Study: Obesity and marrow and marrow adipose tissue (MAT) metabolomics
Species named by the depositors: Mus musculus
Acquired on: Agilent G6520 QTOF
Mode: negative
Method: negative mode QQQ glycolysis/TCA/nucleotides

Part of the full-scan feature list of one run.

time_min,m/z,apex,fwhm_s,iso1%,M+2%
18.88,336.901,7.0e3,96,-,-
18.88,327.019,3.2e3,56,-,-
18.90,286.914,2.7e4,135,-,-
18.95,310.904,5.9e3,110,-,-
18.96,345.092,3.9e3,53,-,-
18.96,268.903,2.6e3,109,-,-
19.00,287.914,4.7e3,108,-,-
19.01,160.843,4.0e3,111,-,-
19.03,232.927,4.0e4,135,-,-
19.03,312.910,5.6e3,113,-,-
19.10,274.054,2.7e3,55,-,-
19.16,233.926,6.7e3,135,-,-
19.28,384.036,4.9e3,11,16,-
19.29,362.054,1.9e5,9,13,3
19.29,440.031,1.1e4,10,20,-
19.31,725.114,8.2e3,7,25,8
19.31,420.012,4.4e3,10,19,53
19.33,194.909,4.6e3,16,-,-
19.36,134.896,5.3e3,24,12,35
19.44,669.101,2.3e3,11,28,-
19.54,311.910,2.7e3,108,-,-
19.63,234.924,6.9e3,111,-,-
19.63,444.244,2.6e3,141,-,-
19.63,501.269,2.4e3,271,-,-
19.64,208.936,3.2e4,137,-,-
19.68,325.022,6.5e3,36,23,-
19.68,209.936,3.9e3,112,-,-
19.69,489.281,5.5e3,373,-,-
19.69,345.093,4.0e3,34,-,-
19.73,515.287,2.7e3,99,-,-
19.74,210.934,1.5e4,137,-,-
19.74,288.913,1.3e4,107,-,-
19.76,364.892,7.2e3,109,-,-
19.76,366.890,3.6e3,105,29,21
19.76,330.924,3.3e3,117,-,-
19.76,314.908,2.4e3,96,-,-
19.78,487.286,1.1e4,577,-,-
19.79,396.868,2.7e3,93,-,-
19.84,292.894,5.6e3,110,-,-
19.89,433.298,4.5e3,537,-,-
19.96,275.020,1.5e5,9,7,2
19.96,297.003,8.6e3,9,8,-
19.96,551.046,7.7e3,7,16,-
19.96,316.976,7.4e3,9,12,10
20.24,450.952,2.2e3,16,-,-
20.26,372.974,2.9e4,15,18,-
20.26,378.994,5.4e3,15,16,17
20.26,820.049,3.3e3,11,36,-
20.27,742.073,2.8e5,10,26,7
20.27,620.024,1.6e5,10,18,5
20.27,764.054,1.9e4,12,28,10
20.27,309.509,1.5e4,10,22,-
20.27,802.038,7.0e3,11,33,19
20.27,753.064,3.6e3,7,55,-
20.27,425.096,3.5e3,14,-,-
20.29,411.080,8.6e3,14,24,-
20.29,301.016,6.6e3,14,9,9
20.29,134.043,2.4e3,9,-,-
20.31,116.027,8.7e3,13,-,-
20.31,371.977,6.6e3,15,-,-
20.31,147.031,4.0e3,16,-,-
20.32,197.042,7.8e4,13,1,2
20.32,294.996,3.7e4,15,14,7
20.32,173.008,9.2e3,17,9,-
20.32,85.031,3.0e3,12,-,-
20.32,87.010,2.8e3,12,-,-
20.34,191.022,4.3e5,13,7,2
20.34,111.010,4.6e4,13,8,-
20.34,374.973,3.2e3,15,-,-
20.36,293.999,9.0e3,14,-,-
20.36,129.021,8.3e3,13,-,-
20.37,410.084,2.5e3,15,-,-
20.44,197.809,2.7e3,53,-,-
20.49,196.978,5.5e3,8,-,-
20.55,184.987,7.2e3,8,-,-
20.55,463.270,3.8e3,377,27,-
20.57,160.843,3.3e3,49,-,-
20.57,195.812,2.2e3,52,-,-
20.62,162.840,2.6e3,50,-,-
20.67,462.272,2.9e3,377,-,-
20.72,310.904,5.9e3,95,-,-
20.75,325.022,5.4e3,47,-,-
20.77,209.936,4.0e3,358,-,-
20.77,311.910,2.4e3,61,-,-
20.89,345.092,3.5e3,45,-,-
20.95,407.283,3.7e3,471,-,-
20.95,327.019,2.5e3,47,-,-
20.99,274.054,2.3e3,45,-,-
20.99,268.904,2.2e3,52,-,-
21.09,461.272,8.9e3,392,-,-
21.12,488.286,3.7e3,336,-,-
21.12,366.890,3.7e3,94,21,-
21.12,335.905,2.3e3,51,-,-
21.22,334.960,2.5e3,6,-,-
21.23,166.976,2.6e4,8,4,-
21.23,244.954,1.8e4,8,8,7
21.23,226.944,1.1e4,8,-,-
21.23,78.960,1.1e4,8,-,-
21.23,322.932,1.1e4,8,-,-
21.23,148.966,5.9e3,9,-,-
21.23,156.940,5.0e3,10,-,-
21.23,400.909,4.0e3,9,27,-
21.38,426.025,1.9e5,9,12,3
21.38,504.002,1.2e4,9,22,11
21.38,448.006,7.1e3,10,17,-
21.38,853.055,3.4e3,6,-,-
21.38,485.988,2.3e3,10,-,-
21.65,345.092,2.6e3,21,-,-
21.68,743.055,8.2e3,8,22,9
21.68,364.891,7.0e3,94,-,-
21.68,309.509,2.4e3,9,24,-
21.76,850.131,2.6e3,12,-,-
21.83,338.991,3.9e4,9,7,-
21.83,345.011,7.9e3,10,-,-
21.83,398.957,3.0e3,10,-,-
21.83,360.973,3.0e3,10,-,-
21.98,830.103,1.7e4,10,32,-
21.98,832.073,1.4e4,10,34,18
21.98,652.049,5.1e3,9,20,-
21.98,472.530,4.6e3,10,36,-
22.00,808.122,3.0e5,10,28,11
22.00,403.558,1.3e5,10,30,-
22.00,433.541,1.4e4,10,36,-
22.00,414.549,5.5e3,10,29,-
22.00,343.999,3.4e3,32,-,-
22.00,511.520,3.4e3,8,45,-
22.01,850.086,2.9e3,11,-,-
22.20,382.553,2.9e3,24,33,-
22.21,442.020,1.2e5,9,14,3
22.23,519.998,6.9e3,11,24,-
22.23,464.002,6.0e3,11,-,-
22.25,766.110,5.0e3,16,29,13
22.31,744.088,2.7e3,10,28,-
22.39,366.890,3.6e3,488,-,-
22.51,289.912,2.3e3,222,-,-
22.54,345.092,2.5e3,81,-,-
22.81,426.025,2.6e4,10,15,3
22.83,485.992,2.6e3,10,24,-
23.02,249.032,3.3e3,19,-,-
23.72,505.991,6.3e4,12,13,4
23.72,527.972,5.7e3,12,19,7
23.72,426.025,4.0e3,13,16,-
23.72,547.946,2.5e3,12,-,-
24.20,332.919,2.3e3,159,-,-
24.52,521.986,4.3e4,12,14,4
24.52,442.019,3.1e3,15,17,-
24.55,543.966,4.0e3,14,-,-
25.38,174.957,4.0e3,599,-,-
25.51,258.923,1.1e4,608,-,-
25.66,259.923,2.4e3,207,-,-
25.68,337.901,3.3e3,292,-,-
25.71,335.905,3.3e3,275,-,-
25.74,336.901,1.2e4,299,-,-
25.84,136.938,2.4e3,212,-,-
25.88,370.871,3.0e3,280,-,-
26.06,396.868,5.6e3,253,41,-
26.08,311.911,3.2e3,391,-,-
26.21,313.910,2.6e3,295,-,-
26.24,314.908,3.6e3,417,-,-
26.29,330.922,4.4e3,573,-,-
26.32,338.899,2.4e3,272,30,-
26.34,332.919,2.3e3,281,-,-
26.51,257.927,3.2e3,377,-,-
26.56,172.959,3.5e4,541,-,-
26.62,173.959,4.3e3,356,-,-
26.64,292.894,6.6e3,579,-,-
26.66,154.949,1.5e4,383,-,-
26.92,462.273,3.6e3,91,-,-
26.92,444.244,3.2e3,140,-,-
26.92,513.298,3.1e3,154,-,-
26.92,434.300,2.7e3,69,-,-
26.97,407.283,5.6e3,74,32,-
26.97,503.279,5.5e3,147,-,-
26.99,449.293,2.4e3,73,-,-
27.00,635.360,2.3e3,150,-,-
27.00,505.283,2.3e3,87,-,-
27.02,473.273,2.8e3,81,-,-
27.02,394.978,2.8e3,29,-,-
27.02,504.294,2.5e3,109,-,-
27.04,330.980,5.4e3,31,-,-
27.05,461.272,1.1e4,96,-,-
27.05,433.298,8.3e3,73,-,-
27.05,538.962,2.9e3,14,-,-
27.05,515.287,2.9e3,183,-,-
27.07,380.979,8.4e3,17,11,-
27.09,444.975,4.7e3,14,12,-
27.09,488.285,4.6e3,101,-,-
27.09,280.985,2.8e3,79,-,-
27.09,517.284,2.3e3,38,-,-
27.10,489.281,7.7e3,118,31,-
27.10,530.320,2.8e3,93,-,-
27.12,501.269,3.3e3,171,-,-
27.14,430.976,4.3e3,22,13,-
27.14,529.294,2.5e3,193,-,-
27.14,494.974,2.3e3,15,-,-
27.15,487.286,1.5e4,115,-,-
27.15,470.259,3.3e3,200,-,-
27.17,248.975,7.5e4,30,4,-
27.19,517.284,2.3e3,136,-,-
27.22,227.203,2.7e3,22,-,-
